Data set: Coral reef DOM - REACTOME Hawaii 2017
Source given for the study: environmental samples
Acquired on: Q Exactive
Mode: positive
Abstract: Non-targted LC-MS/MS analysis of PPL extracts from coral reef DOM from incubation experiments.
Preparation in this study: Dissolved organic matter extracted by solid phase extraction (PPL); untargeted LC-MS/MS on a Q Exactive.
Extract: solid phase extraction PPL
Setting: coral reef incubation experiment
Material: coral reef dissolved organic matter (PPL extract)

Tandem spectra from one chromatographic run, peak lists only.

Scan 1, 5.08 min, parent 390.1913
* 84.0809,1222
* 102.0914,2101
* 107.0492,1243
* 145.0649,1320
* 195.0653,1035
* 344.1862,160
* 372.1823,147
* 390.1911,10000

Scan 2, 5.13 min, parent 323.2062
* 81.0700,1037
* 83.0493,6514
* 85.0649,2190
* 87.0441,1794
* 99.0441,10000
* 101.0597,3416
* 109.0649,415
* 111.0805,415
* 127.0754,4048
* 129.0910,520
* 131.0703,546
* 141.0910,862
* 157.0861,912
* 159.1017,594
* 189.1122,2020
* 247.1540,730
* 323.2065,886

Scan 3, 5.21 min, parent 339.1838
* 75.0265,991
* 87.0264,510
* 91.0212,1492
* 97.0648,499
* 99.0805,539
* 101.0420,607
* 103.0212,486
* 111.0862,999
* 113.0420,1625
* 115.0754,1322
* 117.0910,4731
* 129.0369,1296
* 131.0526,1046
* 145.0319,1628
* 147.0475,10000
* 175.1330,1478
* 178.1227,426
* 187.0788,1113
* 205.0895,2435
* 263.1310,727
* 265.1463,479
* 321.1727,3027

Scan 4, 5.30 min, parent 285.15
* 93.0102,10000
* 117.0911,4724
* 151.0522,6440
* 209.0942,508
* 285.1469,845

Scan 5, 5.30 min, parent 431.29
* 83.0493,596
* 84.0809,569
* 100.0758,283
* 102.0914,4370
* 104.9828,578
* 127.0755,229
* 173.0963,665
* 236.1647,5356
* 431.2909,10000

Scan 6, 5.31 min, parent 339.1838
* 75.0265,1476
* 79.0544,944
* 81.0701,1265
* 87.0264,860
* 89.0598,1323
* 91.0213,1997
* 97.0649,977
* 99.0805,1650
* 101.0420,850
* 113.0420,4839
* 115.0755,3213
* 117.0911,6914
* 129.0370,1371
* 131.0526,2283
* 133.0860,1251
* 145.0319,813
* 147.0475,10000
* 175.1330,2201
* 187.0787,833
* 205.0895,4038
* 265.1468,992
* 321.1723,1976

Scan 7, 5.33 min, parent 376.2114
* 75.0443,521
* 84.0809,629
* 93.0103,347
* 102.0914,2471
* 105.0698,123
* 107.0492,892
* 115.0754,218
* 117.0911,133
* 121.0648,134
* 133.0649,1099
* 133.0859,610
* 145.0649,730
* 151.0522,413
* 173.1175,154
* 181.0860,350
* 191.1279,191
* 208.1334,637
* 209.0941,141
* 358.2026,235
* 359.1837,294
* 376.2123,10000

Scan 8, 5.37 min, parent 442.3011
* 75.0443,580
* 81.0701,1622
* 83.0493,10000
* 85.0649,864
* 87.0442,1863
* 99.0441,654
* 101.0598,1173
* 109.0649,613
* 113.0597,505
* 115.0755,669
* 127.0755,4419
* 129.0911,1582
* 133.0861,439
* 141.0911,3574
* 159.1018,899
* 217.1436,620
* 275.1852,481
* 349.2227,468
* 367.2328,451
* 425.2750,3887

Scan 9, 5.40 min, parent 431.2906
* 81.0701,266
* 83.0493,1501
* 84.0809,501
* 87.0442,283
* 100.0757,181
* 101.0597,255
* 102.0914,3738
* 104.9828,1078
* 106.9786,210
* 127.0754,477
* 141.0910,256
* 173.0963,729
* 178.1228,256
* 233.1221,200
* 236.1647,4502
* 431.2910,10000

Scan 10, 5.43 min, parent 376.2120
* 84.0809,598
* 102.0915,1750
* 105.0700,470
* 107.0492,435
* 121.0648,233
* 133.0649,3396
* 145.0649,416
* 181.0859,201
* 208.1336,194
* 358.2039,205
* 376.2122,10000

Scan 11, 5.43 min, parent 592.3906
* 81.0701,750
* 87.0442,1575
* 89.0598,10000
* 99.0805,2527
* 131.0704,426
* 133.0860,7910
* 143.1068,847
* 177.1123,1956
* 239.1490,558
* 283.1749,490
* 447.3473,463
* 575.3643,2083

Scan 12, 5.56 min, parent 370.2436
* 83.0493,2003
* 99.0805,638
* 101.0598,10000
* 101.0962,404
* 103.0390,9116
* 115.0754,1287
* 117.0910,8940
* 121.0495,465
* 145.0861,572
* 159.0656,839
* 161.0810,7896
* 175.1330,2695
* 179.0917,1337
* 219.1229,1348
* 237.1337,606
* 277.1642,429
* 353.2174,2279

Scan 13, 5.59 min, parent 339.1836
* 75.0266,572
* 91.0213,1014
* 115.0755,547
* 117.0911,2527
* 145.0319,903
* 147.0475,10000
* 165.0582,433
* 205.0896,1786

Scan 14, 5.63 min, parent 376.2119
* 84.0809,625
* 102.0914,3152
* 105.0699,367
* 107.0492,169
* 121.0648,192
* 133.0649,2362
* 135.0805,164
* 145.0648,513
* 208.1334,273
* 358.2020,546
* 376.2118,10000

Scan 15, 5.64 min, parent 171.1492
* 83.0856,1152
* 89.0710,7334
* 171.1492,10000

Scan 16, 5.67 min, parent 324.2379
* 75.0443,2634
* 97.0648,1953
* 99.0804,594
* 113.0598,581
* 115.0754,9233
* 117.0910,3198
* 133.0859,2822
* 173.1173,1121
* 175.1329,735
* 191.1279,1001
* 307.2110,10000

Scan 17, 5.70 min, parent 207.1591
* 75.0443,441
* 83.0856,4399
* 89.0597,9473
* 101.0598,10000
* 101.0961,8501
* 117.0909,449
* 119.0703,1164
* 119.1066,516
* 133.0859,4622
* 151.0965,675
* 157.1224,423
* 207.1592,505

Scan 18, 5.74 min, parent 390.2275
* 84.0809,134
* 88.0757,1863
* 102.0913,287
* 107.0491,205
* 135.0804,2874
* 173.0961,1429
* 195.1015,122
* 209.1172,1436
* 313.1429,130
* 372.2176,230
* 390.2275,10000

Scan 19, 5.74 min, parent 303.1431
* 129.0182,10000
* 139.0025,948
* 147.0287,629
* 157.0132,2206
* 183.0652,1179
* 185.0808,4810
* 203.0913,816
* 285.1324,528

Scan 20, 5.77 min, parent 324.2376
* 75.0443,1615
* 97.0648,786
* 99.0804,430
* 115.0753,3330
* 117.0909,2842
* 133.0859,1881
* 173.1173,554
* 175.1329,651
* 191.1278,660
* 307.2108,10000

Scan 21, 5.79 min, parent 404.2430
* 84.0808,1039
* 102.0913,2184
* 107.0490,140
* 135.0803,1731
* 173.0961,1148
* 209.1172,794
* 404.2432,10000

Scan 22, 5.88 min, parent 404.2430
* 84.0809,1022
* 102.0913,2144
* 107.0491,214
* 135.0804,1512
* 145.0648,152
* 173.0961,997
* 209.1172,685
* 404.2445,10000

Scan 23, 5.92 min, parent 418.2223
* 84.0808,826
* 102.0913,1696
* 107.0491,92
* 135.0804,743
* 173.0961,983
* 223.0965,1351
* 372.2169,112
* 400.2118,111
* 418.2224,10000

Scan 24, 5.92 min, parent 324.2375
* 75.0443,1790
* 97.0648,1027
* 99.0804,567
* 113.0597,514
* 115.0754,4434
* 117.0910,2256
* 133.0859,2083
* 173.1172,902
* 175.1328,485
* 191.1278,792
* 307.2109,10000

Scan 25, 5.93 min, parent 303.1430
* 111.0076,438
* 129.0182,10000
* 139.0026,2693
* 147.0288,585
* 157.0132,5117
* 183.0653,1886
* 185.0808,3669
* 213.0757,697
* 257.1384,782
* 285.1324,526

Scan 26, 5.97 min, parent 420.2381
* 84.0809,130
* 88.0757,254
* 102.0913,610
* 107.0491,226
* 135.0804,2983
* 173.0961,234
* 191.1066,198
* 209.1172,1520
* 402.2291,127
* 420.2387,10000

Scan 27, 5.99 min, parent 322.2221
* 75.0443,1705
* 83.0492,501
* 87.0441,1063
* 97.0648,888
* 101.0597,504
* 113.0597,1332
* 115.0754,1073
* 129.0546,10000
* 131.0703,2350
* 171.1016,520
* 187.0966,673
* 189.1122,4358
* 247.1539,2209
* 305.1953,3955
* 322.2225,891

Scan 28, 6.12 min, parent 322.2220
* 75.0443,2181
* 83.0493,549
* 87.0441,1429
* 97.0649,1031
* 101.0598,693
* 113.0597,1411
* 115.0754,1423
* 129.0547,10000
* 131.0703,2834
* 171.1017,526
* 187.0966,807
* 189.1122,5225
* 247.1539,1964
* 305.1953,4609
* 322.2223,1353

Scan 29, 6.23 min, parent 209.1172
* 107.0491,1421
* 135.0803,10000
* 209.1172,1472

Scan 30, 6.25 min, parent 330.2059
* 84.0809,1001
* 102.0914,2164
* 107.0491,212
* 135.0805,2126
* 178.1227,90
* 267.1377,869
* 330.2062,10000

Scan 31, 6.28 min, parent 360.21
* 93.0102,8159
* 101.0961,444
* 115.0754,444
* 117.0910,5034
* 151.0522,10000
* 175.1329,956
* 209.0940,3079
* 227.1047,1809
* 343.1886,3186

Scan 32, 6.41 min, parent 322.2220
* 75.0443,3176
* 83.0492,652
* 87.0441,1896
* 97.0648,1000
* 101.0597,809
* 111.0441,472
* 113.0597,2512
* 115.0754,1357
* 129.0546,10000
* 131.0703,3335
* 187.0966,1486
* 189.1121,5562
* 247.1539,2764
* 305.1953,7197
* 322.2220,1733

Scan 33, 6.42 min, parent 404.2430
* 84.0808,527
* 100.0757,343
* 102.0913,4685
* 145.0647,324
* 173.0961,1116
* 236.1645,6890
* 404.2434,10000

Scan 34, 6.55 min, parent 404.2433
* 84.0808,403
* 91.0542,661
* 102.0913,976
* 119.0492,8696
* 131.0492,798
* 149.0598,1476
* 161.0961,7002
* 173.0961,512
* 191.1067,795
* 193.0860,787
* 196.1332,529
* 209.1173,613
* 404.2456,10000

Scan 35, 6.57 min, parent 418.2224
* 84.0808,153
* 88.0758,1453
* 102.0914,1128
* 103.0390,246
* 107.0492,218
* 117.0546,69
* 131.0494,69
* 135.0805,1221
* 145.0649,128
* 173.0962,1316
* 177.0910,73
* 223.0966,96
* 236.1647,1009
* 237.1122,1700
* 372.2181,126
* 400.2157,126
* 418.2223,10000

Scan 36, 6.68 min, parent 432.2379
* 84.0809,873
* 102.0914,1896
* 103.0390,158
* 107.0491,89
* 135.0804,836
* 173.0962,1106
* 237.1121,1085
* 414.2283,85
* 432.2384,10000

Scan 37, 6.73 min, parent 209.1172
* 107.0491,1467
* 135.0804,10000
* 209.1173,1418

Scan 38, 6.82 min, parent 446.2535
* 84.0808,1049
* 102.0913,2263
* 117.0546,1821
* 135.0804,304
* 173.0961,1024
* 191.1066,93
* 428.2443,105
* 446.2538,10000

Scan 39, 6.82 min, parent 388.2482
* 84.0809,889
* 102.0913,1953
* 104.9826,102
* 107.0492,126
* 135.0804,1454
* 173.0962,630
* 179.0196,161
* 193.1223,606
* 307.1689,115
* 388.2474,10000

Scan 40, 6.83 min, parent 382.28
* 75.0443,2732
* 87.0442,454
* 97.0648,1917
* 99.0804,1185
* 101.0961,710
* 102.0913,516
* 113.0597,1294
* 115.0754,8096
* 117.0910,10000
* 133.0859,4565
* 145.0860,426
* 173.1173,2917
* 175.1329,2252
* 191.1278,2144
* 249.1695,1486
* 271.1513,756
* 307.2106,861
* 329.1952,755
* 340.2269,699
* 365.2535,8696
* 379.1755,411

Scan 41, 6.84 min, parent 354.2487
* 87.0441,2690
* 117.0910,2177
* 145.0860,10000
* 175.1330,748
* 337.2221,707

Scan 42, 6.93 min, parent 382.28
* 75.0443,3003
* 87.0441,502
* 97.0648,1743
* 99.0805,1226
* 101.0961,798
* 113.0597,1616
* 115.0754,7241
* 117.0910,10000
* 133.0860,4468
* 157.1225,460
* 173.1174,2781
* 175.1330,2382
* 191.1279,1986
* 249.1696,1505
* 307.2111,972
* 365.2537,9067

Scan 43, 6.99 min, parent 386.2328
* 84.0808,239
* 100.0756,117
* 102.0913,1577
* 131.0491,130
* 145.0647,115
* 147.0804,69
* 163.0754,78
* 173.0961,405
* 191.1066,88
* 236.1644,1211
* 386.2325,10000

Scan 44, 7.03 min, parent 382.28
* 75.0443,2654
* 87.0442,545
* 97.0648,1897
* 99.0805,1236
* 101.0962,734
* 102.0913,478
* 113.0597,1451
* 115.0754,9492
* 117.0910,10000
* 131.0707,548
* 133.0860,4368
* 173.1174,3074
* 175.1328,2417
* 191.1278,1699
* 249.1694,1292
* 307.2117,936
* 347.1496,407
* 347.1844,451
* 365.1592,797
* 365.2536,9048

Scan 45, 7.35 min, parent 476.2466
* 75.0265,218
* 84.0808,947
* 102.0913,2157
* 135.0804,186
* 147.0474,1715
* 173.0961,914
* 458.2372,148
* 476.2466,10000

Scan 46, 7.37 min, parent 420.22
* 84.0808,1100
* 102.0913,2126
* 107.0491,169
* 115.0754,116
* 117.0910,241
* 135.0804,2152
* 136.9547,231
* 173.0961,927
* 225.0944,322
* 402.2092,95
* 420.2205,10000

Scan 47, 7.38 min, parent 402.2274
* 84.0808,1089
* 102.0913,2240
* 147.0804,249
* 173.0961,1096
* 207.1016,2517
* 279.1373,118
* 402.2274,10000

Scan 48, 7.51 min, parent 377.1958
* 91.0542,759
* 119.0492,9741
* 131.0492,1069
* 149.0598,1705
* 161.0961,10000
* 173.0960,768
* 191.1066,1394
* 209.1172,1247

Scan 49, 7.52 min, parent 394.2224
* 91.0542,405
* 119.0491,7134
* 131.0491,781
* 149.0598,1688
* 161.0961,10000
* 173.0958,564
* 191.1066,2438
* 209.1172,3264

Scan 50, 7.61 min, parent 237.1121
* 103.0389,2952
* 107.0491,1986
* 135.0804,10000
* 237.1121,5464

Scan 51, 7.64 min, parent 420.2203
* 84.0809,956
* 102.0914,2064
* 107.0492,147
* 135.0805,2041
* 173.0962,898
* 189.0910,168
* 225.0946,302
* 402.2094,111
* 420.2207,10000

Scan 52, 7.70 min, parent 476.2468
* 75.0266,239
* 83.0493,133
* 84.0809,971
* 102.0913,2198
* 135.0805,217
* 147.0475,1714
* 173.0962,913
* 458.2361,186
* 476.2466,10000

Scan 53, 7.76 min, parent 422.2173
* 103.0389,632
* 107.0490,470
* 135.0803,6846
* 209.1172,7397
* 237.1120,10000

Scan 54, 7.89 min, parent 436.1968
* 135.0805,2783
* 223.0967,10000
* 237.1122,3398

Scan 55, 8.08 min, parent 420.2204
* 84.0809,999
* 102.0914,2054
* 104.9827,83
* 107.0492,148
* 115.0752,124
* 117.0911,345
* 135.0805,1964
* 136.9549,262
* 173.0962,784
* 225.0946,314
* 420.2208,10000

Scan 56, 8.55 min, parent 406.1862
* 135.0804,529
* 193.0862,10000
* 237.1124,1214

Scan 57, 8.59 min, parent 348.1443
* 107.0492,1010
* 165.0548,10000
* 179.0704,3020
* 348.1448,577

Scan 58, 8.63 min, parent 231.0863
* 111.0077,2273
* 129.0183,10000
* 139.0026,9419
* 157.0133,8560

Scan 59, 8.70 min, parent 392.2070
* 135.0805,1248
* 207.1017,10000
* 209.1173,2313

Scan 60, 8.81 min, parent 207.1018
* 91.0543,1084
* 105.0699,126
* 115.0543,228
* 117.0699,232
* 119.0856,1425
* 135.0804,235
* 145.0760,150
* 147.0805,2705
* 179.0704,692
* 207.1018,10000

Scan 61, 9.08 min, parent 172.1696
* 85.1014,95
* 87.0441,495
* 88.0758,2068
* 100.0756,97
* 102.0913,1201
* 116.1070,274
* 172.1697,10000

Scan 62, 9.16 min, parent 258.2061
* 81.0700,896
* 83.0857,659
* 95.0856,797
* 97.1012,527
* 107.0856,790
* 121.1013,641
* 163.1483,2155
* 173.1327,851
* 180.1748,2384
* 181.1588,1001
* 198.1854,429
* 208.1698,591
* 226.1804,10000

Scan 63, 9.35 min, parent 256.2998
* 144.1749,1415
* 256.3000,10000
